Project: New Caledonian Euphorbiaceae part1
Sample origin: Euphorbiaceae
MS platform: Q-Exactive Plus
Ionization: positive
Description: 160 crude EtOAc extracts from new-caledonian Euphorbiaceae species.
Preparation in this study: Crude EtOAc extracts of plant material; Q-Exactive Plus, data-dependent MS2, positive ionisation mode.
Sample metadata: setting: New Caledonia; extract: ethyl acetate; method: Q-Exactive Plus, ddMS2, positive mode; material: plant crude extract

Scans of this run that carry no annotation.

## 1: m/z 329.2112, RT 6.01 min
79.0547=394
81.0340=426
81.0704=284
93.0703=316
95.0496=999
95.0859=372
97.0652=758
105.0702=328
107.0860=396
109.0650=427
119.0857=351
121.1014=299
139.0753=536
145.1013=288
161.0962=295
267.1741=268
269.1898=335
285.1846=445

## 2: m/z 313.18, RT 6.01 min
95.0859=53
105.0701=65
119.0858=39
145.1011=41
173.1322=52
183.1168=40
197.0960=38
199.1481=47
207.1168=42
209.1323=43
211.1119=52
225.1272=46
239.1794=62
249.1633=69
267.1742=999
268.1778=141
285.1834=47
313.1792=200

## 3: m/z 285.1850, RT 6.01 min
81.0703=22
93.0701=28
95.0859=37
105.0701=999
106.0736=52
107.0856=39
119.0856=129
121.1014=22
131.0856=25
133.1012=49
145.1012=43
147.1170=33
157.1017=27
183.1165=30
185.1325=21
239.1792=48
267.1739=50
285.1850=103

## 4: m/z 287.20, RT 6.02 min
81.0703=549
93.0702=605
95.0858=844
105.0701=999
106.0734=514
107.0857=616
109.1013=552
119.0856=482
121.1013=661
133.1012=433
135.1167=452
145.1011=389
147.1168=390
149.1323=388
241.1951=474
269.1898=364
269.2262=396
287.2000=601

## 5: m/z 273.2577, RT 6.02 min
69.0705=285
81.0703=267
93.0703=145
95.0858=371
105.0701=158
107.0858=308
109.1013=345
121.1012=240
123.1169=147
131.0855=134
135.1167=189
147.1167=120
149.1324=421
161.1324=130
163.1480=999
191.1793=130
245.1534=171
273.2565=149

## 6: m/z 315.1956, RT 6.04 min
81.0338=56
95.0494=128
105.0700=45
119.0856=206
133.1012=68
147.1163=60
175.1480=983
176.1515=89
193.1583=47
195.1171=47
203.1427=52
221.1533=999
222.1568=107
225.1632=47
251.1790=149
269.1897=410
270.1932=60
315.1947=88

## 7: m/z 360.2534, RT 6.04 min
79.0546=539
81.0702=740
93.0701=701
95.0491=467
95.0859=999
105.0702=827
107.0855=723
119.0857=463
121.0646=587
121.1011=659
131.0857=409
133.1012=278
145.1007=453
147.1167=433
159.1166=450
161.1323=485
171.1164=617
175.1480=456

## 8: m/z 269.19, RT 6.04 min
81.0339=683
81.0703=352
95.0495=307
95.0858=346
105.0701=999
107.0857=252
119.0856=651
145.1011=288
169.1010=323
171.1166=230
185.1322=267
195.1167=234
197.1323=230
199.1116=310
223.1479=238
225.1635=417
251.1791=308
269.1898=869

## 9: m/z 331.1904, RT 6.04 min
81.0703=466
93.0702=461
95.0495=516
95.0858=752
105.0701=999
107.0857=790
119.0855=550
121.0649=331
121.1013=428
133.1011=422
145.1009=509
147.1165=380
175.1480=360
183.1168=358
239.1790=492
257.1897=341
267.1741=574
285.1845=812

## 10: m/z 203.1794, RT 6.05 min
69.0705=121
81.0704=243
91.0546=65
93.0703=114
95.0859=452
105.0702=375
107.0858=230
109.1014=365
119.0857=333
121.1013=174
123.1170=79
133.1013=370
135.1168=48
147.1168=789
148.1200=72
161.1325=226
175.1481=106
203.1794=999

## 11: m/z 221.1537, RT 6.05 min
69.0705=31
81.0703=45
93.0703=34
95.0859=71
105.0702=62
107.0858=50
109.1016=21
119.0858=312
120.0892=22
121.1014=36
133.1013=193
135.1168=41
147.1169=139
175.1482=999
176.1516=115
193.1591=23
203.1794=24
221.1537=62

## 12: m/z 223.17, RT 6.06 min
69.0703=10
81.0702=41
83.0858=16
93.0701=17
95.0858=119
107.0856=70
109.1012=25
121.1012=138
122.1044=10
135.1167=25
149.1323=18
155.9744=12
176.1510=16
177.1635=999
178.1668=115
205.1584=11
223.1686=33

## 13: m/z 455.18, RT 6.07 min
116.9722=675
139.9879=524
227.0549=69
228.0548=88
231.0315=619
245.0473=999
246.0510=111
247.0629=283
277.0372=198
279.0526=171
283.0990=130
291.0527=165
293.0691=160
297.1145=85
342.0758=222
353.1158=90
357.0988=94
389.1263=145

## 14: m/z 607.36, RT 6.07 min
259.1667=14
261.1825=11
275.1625=17
355.1891=27
369.1675=999
370.1709=377
371.1756=86
387.1780=13
589.3466=14
607.3615=196

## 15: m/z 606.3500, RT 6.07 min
259.1667=14
355.1875=12
369.1667=999
370.1700=259
371.1762=32
606.3469=11

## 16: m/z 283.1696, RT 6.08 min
63.9015=289
67.0548=371
69.0340=405
69.0703=222
81.0339=310
95.0493=418
97.0650=343
119.0490=800
157.1008=324
171.1165=948
181.1007=284
183.1166=266
195.1166=873
197.1323=230
221.1320=265
223.1113=999
237.1635=260
283.1680=285

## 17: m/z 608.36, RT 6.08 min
64.9663=10
259.1663=15
261.1824=21
275.1614=10
277.1776=18
355.1875=26
369.1676=999
370.1710=415
371.1773=83
372.1861=13
387.1776=15
589.3475=12
608.3655=153

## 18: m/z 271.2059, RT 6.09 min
69.0703=166
81.0338=270
81.0702=236
95.0493=225
95.0857=339
109.1012=255
121.1011=221
145.1008=231
147.1164=170
149.1324=226
159.1164=229
171.1165=168
177.1638=171
183.1165=255
197.1321=384
211.1479=215
253.1945=710
271.2050=999

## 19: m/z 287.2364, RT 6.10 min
81.0340=703
81.0703=519
93.0702=478
95.0859=625
105.0702=970
107.0858=498
109.1014=468
119.0858=493
121.0650=501
121.1013=573
145.1010=369
147.1167=399
159.1169=373
229.1951=805
241.1951=752
243.2105=532
269.2263=861
287.2366=999

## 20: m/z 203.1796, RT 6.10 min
67.0548=54
69.0705=90
81.0704=221
83.0862=55
93.0702=98
95.0859=491
105.0702=282
107.0858=230
109.1014=428
119.0857=340
121.1013=164
123.1169=70
133.1011=378
135.1170=53
147.1167=608
161.1323=247
175.1481=127
203.1794=999

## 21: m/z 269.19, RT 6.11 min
81.0340=502
95.0495=238
95.0859=182
105.0701=984
119.0857=651
131.0856=193
145.1012=240
151.1117=237
157.1009=179
169.1010=224
185.1325=192
195.1168=251
209.1325=213
213.1273=183
225.1636=259
241.1948=350
251.1792=401
269.1898=999

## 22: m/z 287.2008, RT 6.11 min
81.0340=658
81.0704=183
93.0703=193
95.0496=237
95.0860=262
105.0702=999
106.0736=175
107.0858=191
109.1015=182
119.0857=313
121.0650=426
135.0806=173
145.1012=192
147.1169=186
171.0805=170
243.1744=180
269.1902=149
287.2007=218

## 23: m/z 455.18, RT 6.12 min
116.9721=651
139.9879=534
231.0313=580
245.0468=999
246.0511=72
247.0625=223
249.0421=74
263.0587=77
277.0367=194
279.0519=181
283.0992=117
291.0524=183
293.0681=160
297.1137=126
342.0762=208
353.1154=107
357.0991=90
389.1248=147

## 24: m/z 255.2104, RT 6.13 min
81.0703=199
93.0702=167
95.0858=254
105.0701=302
107.0857=153
119.0856=200
131.0854=184
145.1010=255
147.1167=143
157.1010=215
159.1167=260
161.1322=174
171.1166=153
173.1323=201
175.1480=374
185.1324=237
199.1479=383
255.2104=999

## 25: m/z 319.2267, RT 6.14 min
69.0704=128
81.0340=119
81.0703=331
93.0703=103
95.0494=255
95.0858=296
105.0703=999
107.0855=108
109.1016=124
119.0856=296
131.0854=307
133.1011=123
145.1011=323
147.1165=129
159.1165=216
187.1481=103
254.1986=123
272.2086=291

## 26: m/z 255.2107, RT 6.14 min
81.0704=273
93.0703=215
95.0859=317
105.0702=396
107.0858=217
119.0857=279
131.0856=239
143.0855=174
145.1012=317
157.1012=279
159.1168=342
161.1325=215
171.1168=186
173.1325=239
175.1482=456
185.1325=234
199.1481=432
255.2106=999

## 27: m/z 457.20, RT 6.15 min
115.9642=754
209.0474=222
247.0421=242
261.0692=146
269.0831=299
296.1053=161
297.1149=364
309.1145=494
311.1299=999
312.1332=198
313.1461=185
327.1247=296
329.1409=376
331.1556=166
337.1334=754
352.1572=144
354.1724=153
368.1519=246

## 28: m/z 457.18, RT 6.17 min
221.0258=93
231.0471=160
233.0621=354
245.0448=132
246.0493=213
247.0417=999
248.0442=121
249.0570=200
251.0731=222
257.0595=97
259.0528=286
259.0749=112
260.0769=116
261.0688=656
262.0715=90
277.0520=262
299.1087=158
311.1294=97

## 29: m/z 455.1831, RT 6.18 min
119.0854=55
209.0468=56
219.0303=123
229.0510=159
231.0670=330
245.0464=999
246.0502=91
247.0621=232
249.0774=202
257.0581=318
259.0736=703
260.0767=66
263.0576=74
275.0564=255
297.1143=185
299.1298=97
327.1236=64
371.1142=76

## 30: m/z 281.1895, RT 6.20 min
81.0703=122
93.0703=92
95.0859=116
119.0856=124
133.1012=92
145.1011=95
157.1012=103
171.1167=96
183.1168=117
197.1323=145
207.1168=121
211.1119=105
221.1326=132
225.1273=201
239.1428=103
253.1948=210
263.1793=242
281.1898=999
